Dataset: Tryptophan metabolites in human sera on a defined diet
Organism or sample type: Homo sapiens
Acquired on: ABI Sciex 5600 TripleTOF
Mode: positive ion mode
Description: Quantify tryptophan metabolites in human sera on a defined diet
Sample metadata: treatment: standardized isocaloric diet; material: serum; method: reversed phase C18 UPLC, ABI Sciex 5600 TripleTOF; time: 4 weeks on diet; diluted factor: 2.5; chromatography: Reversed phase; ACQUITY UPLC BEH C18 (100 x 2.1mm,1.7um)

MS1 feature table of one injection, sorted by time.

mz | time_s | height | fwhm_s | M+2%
149.146 | 759 | 1.3e2 | 16 | -
343.245 | 759 | 9.7e1 | 28 | -
368.282 | 761 | 9.2e2 | 14 | -
399.375 | 761 | 8.3e2 | 11 | -
319.225 | 761 | 6.1e2 | 9 | -
333.204 | 761 | 3.1e2 | 12 | -
436.334 | 761 | 2.9e2 | 9 | -
365.323 | 761 | 1.9e2 | 34 | -
256.290 | 761 | 9.5e1 | 28 | -
219.158 | 761 | 7.7e1 | 16 | -
279.262 | 764 | 3.5e2 | 25 | -
307.222 | 764 | 2.9e2 | 16 | -
273.199 | 764 | 2.3e2 | 41 | -
371.143 | 764 | 1.5e2 | 41 | -
323.181 | 764 | 1.3e2 | 48 | -
311.184 | 764 | 1.2e2 | 32 | -
262.281 | 766 | 9.4e2 | 9 | -
157.100 | 766 | 5.4e2 | 7 | -
297.240 | 766 | 2.0e2 | 18 | -
277.245 | 766 | 1.1e2 | 23 | -
403.826 | 766 | 1.1e2 | 32 | -
324.325 | 768 | 4.2e2 | 14 | -
367.252 | 768 | 3.6e2 | 28 | -
364.325 | 768 | 3.5e2 | 21 | -
441.299 | 768 | 2.4e2 | 28 | -
265.208 | 768 | 2.0e2 | 53 | -
471.349 | 771 | 5.5e2 | 18 | -
308.253 | 771 | 5.1e2 | 9 | -
349.237 | 771 | 1.8e2 | 18 | -
439.378 | 773 | 4.5e2 | 11 | -
483.409 | 773 | 4.0e2 | 14 | -
409.267 | 773 | 3.4e2 | 30 | -
456.405 | 773 | 2.9e2 | 9 | -
252.260 | 773 | 2.4e2 | 23 | -
419.290 | 773 | 2.4e2 | 23 | -
214.203 | 775 | 7.3e2 | 9 | -
351.323 | 775 | 6.5e2 | 16 | -
495.316 | 775 | 5.6e2 | 9 | -
349.324 | 775 | 4.9e2 | 9 | -
455.317 | 775 | 4.1e2 | 21 | -
